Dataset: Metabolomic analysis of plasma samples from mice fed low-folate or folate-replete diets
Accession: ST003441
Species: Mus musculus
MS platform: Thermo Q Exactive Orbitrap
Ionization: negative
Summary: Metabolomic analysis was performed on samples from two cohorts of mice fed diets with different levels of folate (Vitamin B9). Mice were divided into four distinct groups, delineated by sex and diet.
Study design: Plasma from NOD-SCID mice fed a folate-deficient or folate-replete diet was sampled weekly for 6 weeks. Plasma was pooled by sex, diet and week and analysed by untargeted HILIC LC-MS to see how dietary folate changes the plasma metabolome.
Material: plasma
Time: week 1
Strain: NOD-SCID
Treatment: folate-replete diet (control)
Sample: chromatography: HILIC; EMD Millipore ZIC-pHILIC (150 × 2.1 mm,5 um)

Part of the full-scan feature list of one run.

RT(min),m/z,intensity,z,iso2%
8.66,361.008,1.8e6,1,8
8.66,96.970,1.3e6,-,-
8.68,128.892,1.7e6,1,-
8.68,92.928,1.2e6,-,-
8.70,283.030,4.2e6,1,3
8.70,282.034,1.1e6,-,-
8.70,471.080,7.3e5,-,-
8.72,130.889,2.1e6,1,42
8.72,246.058,1.5e6,1,37
8.72,94.925,9.2e5,-,-
8.72,196.065,5.7e5,-,-
8.74,319.007,6.4e6,1,36
8.74,128.892,1.7e6,1,-
8.74,318.011,1.6e6,-,-
8.76,132.868,4.5e6,-,-
8.76,96.970,1.7e6,-,-
8.76,128.036,9.6e5,-,-
8.76,280.104,6.1e5,-,-
8.78,507.056,5.3e5,-,-
8.80,215.033,1.4e8,1,35
8.80,98.967,6.9e5,-,-
8.82,168.837,1.7e6,-,-
8.84,169.834,2.0e6,-,-
8.84,167.837,1.6e6,-,-
8.84,171.832,9.9e5,-,-
8.86,132.868,7.4e6,-,-
8.86,113.025,1.5e6,-,-
8.86,306.101,7.6e5,1,-
8.86,123.062,5.4e5,-,-
8.88,118.051,5.6e6,1,-
8.88,242.080,1.8e6,1,-
8.88,130.062,1.4e6,-,-
8.88,292.073,1.2e6,1,33
8.88,323.080,6.6e5,1,-
8.93,171.007,2.7e6,1,-
8.93,318.097,1.2e6,1,-
8.93,123.902,1.2e6,-,-
8.93,155.066,1.1e6,1,-
8.93,369.111,8.8e5,1,-
8.93,256.096,8.4e5,1,-
8.93,197.022,6.3e5,-,-
8.95,154.062,1.8e7,1,-
8.97,88.040,8.8e6,-,-
8.97,163.074,5.8e6,-,-
8.97,130.062,3.0e6,1,-
8.97,310.126,1.1e6,1,-
8.97,71.014,7.9e5,-,-
8.97,387.166,6.5e5,1,-
8.99,367.106,3.2e7,1,-
8.99,195.051,1.0e7,1,1
8.99,366.110,7.8e6,-,-
8.99,383.101,3.1e6,1,3
8.99,113.025,2.5e6,-,-
8.99,382.105,7.8e5,-,-
9.01,130.051,8.0e5,1,-
9.03,88.040,9.2e6,1,1
9.03,353.090,1.1e6,1,-
9.05,165.041,1.6e6,1,-
9.09,143.035,8.1e5,-,-
9.09,85.030,7.5e5,1,-
9.13,89.025,4.0e6,1,-
9.15,170.834,2.9e6,1,58
9.15,168.837,2.0e6,-,-
9.15,71.014,1.6e6,-,-
9.15,293.011,1.5e6,1,35
9.15,119.035,7.3e5,-,-
9.15,174.829,6.3e5,-,-
9.17,94.981,4.7e6,-,-
9.17,113.025,4.2e6,1,1
9.17,179.056,2.8e6,1,-
9.17,101.024,1.6e6,1,-
9.18,161.046,2.1e6,1,-
9.18,143.035,9.7e5,1,-
9.18,546.173,9.1e5,-,-
9.18,85.030,9.0e5,-,-
9.18,359.120,6.4e5,1,-
9.18,555.156,6.0e5,1,-
9.18,87.009,5.8e5,-,-
9.18,131.035,5.3e5,-,-
9.20,547.169,3.5e6,1,6
9.22,445.083,1.1e6,1,-
9.24,167.044,8.0e5,-,-
9.26,361.008,1.2e6,1,8
9.26,307.115,6.0e5,1,-
9.28,325.126,5.3e6,1,2
9.28,128.036,3.3e6,1,-
9.28,132.868,3.0e6,-,-
9.28,313.114,2.2e6,1,-
9.30,145.062,6.4e7,1,1
9.30,127.051,5.8e6,1,-
9.30,123.902,1.8e6,-,-
9.34,292.059,1.5e6,1,4
9.36,487.179,8.4e5,1,-
9.38,126.003,3.9e6,-,-
9.38,271.004,2.1e6,-,-
9.38,124.003,6.2e5,-,-
9.42,132.868,2.3e6,-,-
9.42,89.025,1.5e6,-,-
9.42,131.046,1.4e6,-,-
9.42,79.957,7.6e5,-,-
9.44,124.008,8.8e7,1,1
9.44,125.011,1.9e6,-,-
9.44,377.086,8.9e5,1,34
9.44,125.007,7.5e5,-,-
9.45,249.022,2.2e6,1,9
9.45,499.052,6.9e5,1,20
9.47,466.124,1.2e7,1,3
9.47,341.110,5.3e6,1,3
9.47,124.003,6.0e5,-,-
9.49,131.046,1.8e6,1,-
9.57,221.801,5.5e5,1,-
9.59,223.799,7.4e5,-,-
9.59,297.973,6.1e5,-,-
9.61,125.900,7.4e5,-,-
9.61,170.834,5.7e5,1,48
9.63,172.958,1.1e6,-,-
9.65,161.046,1.6e6,1,2
9.65,166.055,1.5e6,-,-
9.67,188.057,1.7e6,1,-
9.69,172.958,1.4e6,-,-
9.71,104.035,2.5e6,-,-
9.71,166.055,1.5e6,-,-
9.73,217.083,7.2e5,1,-
9.73,186.005,6.5e5,1,-
9.77,154.063,1.3e6,-,-
9.79,284.099,9.8e5,1,-
9.81,104.035,7.8e6,1,1
9.81,286.061,3.2e6,1,5
9.81,108.043,1.3e6,-,-
9.81,278.001,9.4e5,-,-
9.81,166.018,5.7e5,1,-
9.83,214.049,1.7e6,1,-
9.90,146.046,1.4e7,1,1
9.90,128.036,2.5e6,1,-
9.90,134.049,1.6e6,-,-
9.90,147.043,8.0e5,1,-
9.92,152.060,1.0e7,-,-
9.94,131.083,1.8e7,1,1
9.94,174.089,1.1e7,1,1
9.94,349.185,1.3e6,1,2
9.94,132.086,9.7e5,1,-
9.96,371.167,9.5e5,1,-
9.96,196.071,7.7e5,-,-
9.96,247.094,6.6e5,1,-
9.98,174.041,9.5e6,1,1
9.98,132.868,1.1e6,-,-
10.00,130.051,5.6e5,1,-
10.02,166.055,1.3e6,-,-
10.04,160.062,1.8e6,1,-
10.06,159.030,3.2e6,1,1
10.08,171.007,1.3e6,-,-
10.08,89.025,9.4e5,-,-
10.10,137.041,1.0e7,-,-
10.10,132.030,4.2e6,1,1
10.16,171.007,2.1e6,1,22
10.20,224.024,2.2e6,1,5
10.22,154.948,1.5e6,-,-
10.24,132.868,9.8e5,-,-
10.26,94.981,4.9e6,-,-
10.32,274.105,2.7e6,1,1
10.32,154.948,1.8e6,-,-
10.32,147.030,1.8e6,-,-
10.34,172.958,3.5e6,-,-
10.41,166.055,1.6e6,-,-
10.41,76.970,5.7e5,-,-
10.43,147.030,4.1e6,1,-
10.43,117.020,2.2e6,1,-
10.43,154.948,1.7e6,-,-
10.45,232.925,8.5e5,-,-
10.49,87.009,8.2e5,-,-
10.51,94.981,4.8e6,-,-
10.55,129.020,2.1e6,1,-
10.55,87.009,1.1e6,1,-
10.57,191.020,2.3e6,1,2
10.59,101.025,4.0e6,-,-
10.65,239.017,1.6e6,-,-
10.65,166.055,1.3e6,-,-
10.69,145.015,1.7e7,1,1
10.69,101.025,8.1e6,1,1
10.71,132.868,7.2e5,-,-
10.79,78.959,1.2e6,-,-
10.79,234.914,5.5e5,-,-
10.83,254.914,1.9e6,-,-
10.85,236.903,1.5e6,-,-
10.87,78.959,2.6e6,-,-
10.87,334.880,2.0e6,-,-
10.87,292.924,1.3e6,-,-
10.87,216.929,8.0e5,-,-
10.87,158.926,6.1e5,-,-
10.89,96.970,1.3e7,1,1
10.89,194.947,7.0e6,-,-
10.89,176.936,5.6e6,-,-
10.89,414.847,1.2e6,1,3
10.89,314.906,9.6e5,-,-
10.89,512.823,8.1e5,1,4
11.03,133.014,3.3e7,1,1
11.03,115.004,3.1e6,1,1
11.03,275.022,6.3e5,1,-
11.14,135.030,7.0e5,-,-
11.18,314.881,7.4e5,-,-
11.22,174.947,1.8e6,-,-
11.24,234.914,1.2e6,-,-
11.24,252.925,8.8e5,-,-
11.26,312.892,7.7e5,-,-
11.34,132.868,6.4e5,-,-
11.36,135.030,1.0e7,1,1
11.36,207.015,1.7e6,1,2
11.38,94.981,3.8e6,-,-
11.52,259.023,7.6e5,1,-
11.56,425.082,4.6e6,1,8
11.56,428.085,5.9e5,1,8
11.64,172.958,8.4e5,-,-
11.66,368.060,1.8e6,1,8
11.68,274.141,1.0e6,1,-
11.72,149.009,8.9e6,-,-
11.74,94.981,3.8e6,-,-
11.76,123.902,9.6e5,-,-
11.78,94.981,3.9e6,-,-
11.78,252.983,1.2e6,1,4
11.80,330.961,6.9e5,1,3
11.82,149.009,2.6e7,1,1
11.85,89.025,6.0e5,-,-
11.93,172.958,1.0e6,-,-
11.95,230.997,1.1e7,1,4
11.97,89.025,6.5e5,-,-
12.01,199.970,6.9e6,1,10
12.01,203.977,7.5e5,-,-
12.05,611.148,8.8e5,1,10
12.07,617.156,8.3e5,1,11
12.09,172.958,1.1e6,-,-
12.11,885.556,1.4e6,1,-
12.13,88.988,6.4e5,-,-
12.15,154.948,6.2e5,-,-
12.17,166.055,1.2e6,-,-
12.21,94.981,3.7e6,-,-
12.23,351.058,1.9e6,1,3
12.23,174.938,6.2e5,-,-
12.27,252.915,1.4e6,-,-
12.31,96.960,3.3e7,1,6
12.31,174.938,1.8e6,-,-
12.35,96.960,4.5e7,1,4
12.35,194.928,3.0e7,1,9
12.35,216.910,3.3e6,-,-
12.35,336.859,6.7e5,-,-
12.37,118.942,6.3e5,-,-
12.39,314.865,9.2e5,1,24
12.42,173.009,4.4e6,1,1
12.42,129.020,2.2e6,1,-
12.46,294.994,2.9e6,1,3
12.46,129.020,2.5e6,1,-
12.46,85.030,8.8e5,1,-
12.46,293.998,6.8e5,-,-
12.48,372.972,2.6e6,1,4
12.48,123.902,9.2e5,-,-
12.48,371.975,6.6e5,-,-
12.48,87.009,6.4e5,1,-
12.50,191.020,7.6e7,1,1
12.50,111.009,6.4e6,1,1
12.50,212.990,1.0e6,-,-
12.50,231.000,6.1e5,-,-
12.52,254.982,7.2e6,1,2
12.56,175.025,8.8e5,1,-
12.60,166.055,1.2e6,-,-
12.60,172.958,7.7e5,-,-
12.64,131.083,7.5e5,1,-
12.70,172.958,1.1e6,-,-
12.80,94.981,3.6e6,-,-
12.88,172.958,1.8e6,-,-
12.88,154.948,8.3e5,-,-
12.99,172.958,2.3e6,-,-
12.99,166.055,1.3e6,-,-
12.99,154.948,1.1e6,-,-
12.99,232.925,5.5e5,-,-
13.11,94.981,3.7e6,-,-
13.32,145.099,5.8e5,-,-
13.48,94.981,3.2e6,-,-
13.54,145.098,5.4e6,1,-
13.66,94.981,2.9e6,-,-
13.70,166.055,1.0e6,-,-
13.74,94.981,3.1e6,-,-
13.88,166.055,1.1e6,-,-
13.88,131.083,5.4e5,-,-
13.90,172.958,6.4e5,-,-
14.06,94.981,3.2e6,-,-
14.06,172.958,7.9e5,-,-
14.12,173.105,1.1e7,1,-
14.12,131.083,3.7e6,1,-
14.12,369.199,1.1e6,1,1
14.14,183.113,1.5e6,-,-
14.14,195.087,8.3e5,1,-
14.22,94.981,3.1e6,-,-
14.58,172.958,1.0e6,-,-
14.63,166.055,1.2e6,-,-
14.75,154.948,5.7e5,-,-
14.77,172.958,1.1e6,-,-
14.95,154.948,6.3e5,-,-
15.28,112.937,8.0e5,-,-
15.56,94.981,3.1e6,-,-
15.64,94.981,3.2e6,-,-
15.64,166.055,1.3e6,-,-
15.73,172.958,2.1e6,-,-
15.75,166.055,1.2e6,-,-
15.81,238.892,7.5e5,-,-
15.95,94.981,3.3e6,-,-
16.19,172.958,2.5e6,-,-
16.44,94.981,3.3e6,-,-
16.62,172.958,2.6e6,-,-
16.62,154.948,1.3e6,-,-
16.62,232.925,6.5e5,-,-
17.12,172.958,2.6e6,-,-
17.19,166.055,1.3e6,-,-
17.69,162.960,9.7e6,-,-
17.69,166.958,1.0e6,-,-
17.83,82.975,7.6e5,-,-
17.85,80.012,1.3e6,-,-
17.87,166.958,5.7e6,1,2
17.87,96.988,2.1e6,-,-
17.87,202.953,1.4e6,-,-
17.87,246.943,1.3e6,-,-
17.87,877.713,6.8e5,-,-
17.87,758.759,5.9e5,-,-
17.87,190.944,5.4e5,-,-
17.88,228.932,8.8e7,1,2
17.88,162.960,8.3e7,-,-
17.88,334.897,5.0e7,1,2
17.88,294.904,4.7e7,1,2
17.88,440.861,2.3e7,1,-
17.88,268.925,1.6e7,1,2
17.88,206.950,1.4e7,1,2
17.88,367.883,1.3e7,-,-
17.88,506.833,1.2e7,-,-
17.88,612.800,1.1e7,1,3
17.88,312.915,1.1e7,1,3
17.88,100.986,9.7e6,1,2
17.88,184.968,4.4e6,-,-
17.88,718.765,3.6e6,1,-
17.88,930.694,3.2e6,-,-
17.88,314.900,1.6e6,-,-
17.88,272.922,1.5e6,-,-
17.88,632.795,1.5e6,1,-
17.88,348.388,1.4e6,2,-
17.88,145.984,1.4e6,-,-
17.88,652.792,1.3e6,1,19
17.88,270.943,1.0e6,-,-
17.88,484.851,7.3e5,-,-
17.88,376.907,6.6e5,-,-
17.88,897.708,5.8e5,-,-
17.90,400.869,5.2e7,1,2
17.90,347.887,1.5e7,1,-
17.90,546.825,6.9e6,1,3
17.90,559.816,2.1e6,1,-
17.90,665.781,1.7e6,1,-
17.90,579.812,1.5e6,1,-
17.90,791.744,1.3e6,1,-
17.90,368.385,1.3e6,2,-
17.90,144.976,1.2e6,-,-
17.90,453.851,1.2e6,-,-
17.90,164.965,8.7e5,-,-
17.90,864.724,6.2e5,-,-
17.92,188.940,4.6e7,1,-
17.92,122.968,4.0e7,-,-
17.92,140.978,1.4e7,1,1
17.92,824.730,7.3e6,1,-
17.92,738.760,1.7e6,1,-
17.92,771.748,1.6e6,1,-
17.92,685.779,1.4e6,-,-
17.92,204.971,1.4e6,-,-
17.92,401.370,1.2e6,-,-
17.92,162.967,5.9e5,-,-
17.92,228.944,5.8e5,-,-
17.92,908.712,5.8e5,-,-
17.94,163.964,9.1e5,-,-
17.94,844.728,8.3e5,-,-
17.94,507.836,7.8e5,-,-
17.94,442.865,6.2e5,-,-
17.96,82.975,7.8e5,-,-
17.96,526.829,7.2e5,-,-
17.98,310.935,7.3e5,-,-
18.17,318.923,9.0e5,1,-
18.17,384.895,8.0e5,1,3
18.19,146.987,2.2e6,1,1
18.19,212.958,2.0e6,1,-
18.19,278.930,8.1e5,-,-
18.23,350.871,5.7e5,-,-
18.25,310.878,9.1e5,1,-
18.29,204.914,2.9e6,1,8
18.29,178.934,8.3e5,-,-
18.31,244.906,1.7e6,1,10
18.33,138.942,2.0e6,1,7
18.33,154.916,5.4e5,-,-
18.35,182.932,5.8e5,-,-
18.37,260.880,1.2e6,1,17
18.37,326.852,6.8e5,1,18
18.39,220.888,3.0e6,1,14
18.39,72.970,2.0e6,-,-
18.39,276.854,7.3e5,1,21
18.39,156.952,6.7e5,-,-
18.39,342.826,5.4e5,-,-
18.41,116.960,5.8e6,1,8
18.41,160.950,1.5e6,-,-
